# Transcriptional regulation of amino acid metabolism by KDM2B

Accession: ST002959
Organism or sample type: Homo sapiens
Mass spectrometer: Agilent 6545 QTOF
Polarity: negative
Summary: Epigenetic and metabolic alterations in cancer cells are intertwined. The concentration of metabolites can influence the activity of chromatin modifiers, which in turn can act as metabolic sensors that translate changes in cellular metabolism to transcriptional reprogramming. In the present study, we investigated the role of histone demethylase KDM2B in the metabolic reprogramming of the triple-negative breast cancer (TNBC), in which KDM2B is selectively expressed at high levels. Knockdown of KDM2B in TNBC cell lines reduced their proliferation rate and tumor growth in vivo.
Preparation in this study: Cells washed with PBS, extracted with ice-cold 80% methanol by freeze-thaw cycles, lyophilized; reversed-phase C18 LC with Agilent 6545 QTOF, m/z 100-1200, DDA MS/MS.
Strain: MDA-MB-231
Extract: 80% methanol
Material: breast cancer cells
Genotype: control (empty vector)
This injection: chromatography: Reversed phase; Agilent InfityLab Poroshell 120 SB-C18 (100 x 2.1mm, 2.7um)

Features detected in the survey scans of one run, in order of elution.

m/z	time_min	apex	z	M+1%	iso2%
206.0499	16.53	9.0e4	-	-	-
247.0585	16.54	2.1e5	-	-	-
416.3384	16.54	4.7e4	-	-	-
437.2917	16.55	5.1e4	1	30	-
161.0231	16.57	4.5e4	-	-	-
279.1634	16.58	7.7e4	-	-	-
160.9753	16.58	4.8e4	-	-	-
449.0059	16.58	3.9e4	-	-	-
512.2995	16.59	1.9e5	1	25	-
271.2282	16.60	2.8e5	1	18	-
129.0198	16.60	5.1e4	-	-	-
102.9554	16.61	8.6e4	-	-	-
503.1311	16.62	4.9e4	1	40	-
538.3155	16.67	6.3e4	1	32	-
371.2437	16.67	3.7e4	-	-	-
291.0657	16.68	1.7e5	-	-	-
363.0721	16.69	4.3e4	-	-	-
257.1759	16.70	7.2e4	-	-	-
291.0079	16.71	1.5e5	-	-	-
419.0322	16.71	5.4e4	-	-	-
283.0009	16.72	4.5e4	-	-	-
243.1963	16.75	1.3e5	1	18	-
161.0232	16.75	4.5e4	-	-	-
385.0111	16.75	4.1e4	-	-	-
136.9901	16.75	1.2e5	-	-	-
271.2278	16.77	3.0e5	1	19	-
313.2386	16.77	4.7e4	-	-	-
315.2540	16.78	1.9e5	1	19	-
129.0545	16.78	4.3e4	-	-	-
285.2436	16.80	6.5e4	-	-	-
257.0058	16.80	3.9e4	-	-	-
288.0769	16.81	6.2e4	-	-	-
451.0026	16.81	3.9e4	-	-	-
163.0387	16.82	8.0e4	-	-	-
247.0585	16.83	2.3e5	-	-	-
321.1743	16.84	6.6e4	1	19	-
160.9752	16.86	3.9e4	-	-	-
416.3384	16.87	5.1e4	-	-	-
538.3154	16.89	5.7e4	1	25	-
429.0362	16.89	3.6e4	-	-	-
291.0658	16.89	1.6e5	-	-	-
537.3867	16.90	4.3e4	-	-	-
247.0585	16.94	2.2e5	-	-	-
273.1271	16.94	4.8e4	-	-	-
423.3266	16.96	4.0e4	-	-	-
313.2391	16.98	2.2e5	1	21	-
500.2795	16.98	4.4e4	-	-	-
397.0301	16.98	3.7e4	-	-	-
343.2491	16.99	3.7e4	-	-	-
413.0248	17.00	3.8e4	-	-	-
321.2104	17.01	3.9e4	-	-	-
337.2004	17.02	4.5e4	-	-	-
417.0174	17.02	4.1e4	-	-	-
501.0367	17.02	4.0e4	-	-	-
128.9958	17.05	4.6e4	-	-	-
379.1567	17.06	8.1e4	1	22	-
288.0771	17.06	4.8e4	-	-	-
397.2269	17.07	2.3e5	1	22	-
451.0381	17.07	5.0e4	-	-	-
288.0346	17.11	4.8e4	-	-	-
315.2536	17.15	1.1e5	1	18	-
443.3495	17.19	1.2e5	1	33	9
421.2277	17.20	1.1e5	-	-	-
441.2523	17.21	9.7e4	1	23	-
257.2121	17.21	1.9e5	1	18	-
207.0458	17.23	8.7e4	-	-	-
451.0025	17.23	4.4e4	-	-	-
283.2276	17.23	4.2e4	-	-	-
445.0122	17.24	3.7e4	-	-	-
291.0075	17.26	1.5e5	-	-	-
465.2891	17.26	5.2e4	1	24	-
449.0239	17.26	4.0e4	-	-	-
377.2731	17.26	3.6e4	-	-	-
102.9474	17.27	8.5e4	-	-	-
297.2438	17.29	1.5e5	-	-	-
403.0021	17.29	3.6e4	-	-	-
323.1901	17.30	1.5e5	1	15	-
485.2786	17.30	4.2e4	-	-	-
363.0279	17.31	3.7e4	-	-	-
417.0176	17.31	3.7e4	-	-	-
540.3322	17.32	7.1e4	1	31	-
102.9553	17.36	9.8e4	-	-	-
339.2150	17.36	7.7e4	-	-	-
317.2338	17.36	6.7e4	-	-	-
383.3172	17.36	5.4e4	-	-	-
377.2521	17.36	4.0e4	-	-	-
327.2539	17.38	9.0e4	1	22	-
297.2432	17.45	2.3e5	1	19	-
343.2490	17.45	4.3e4	-	-	-
283.2277	17.47	1.1e5	1	20	-
451.0025	17.47	4.8e4	-	-	-
417.0005	17.47	3.9e4	-	-	-
403.0019	17.48	4.3e4	-	-	-
160.9753	17.48	4.0e4	-	-	-
377.2731	17.48	3.7e4	-	-	-
299.2594	17.49	1.7e5	1	25	-
451.3070	17.49	5.3e4	1	28	-
207.0457	17.51	8.2e4	-	-	-
474.2858	17.52	1.2e5	1	21	-
540.3322	17.53	1.4e5	1	30	-
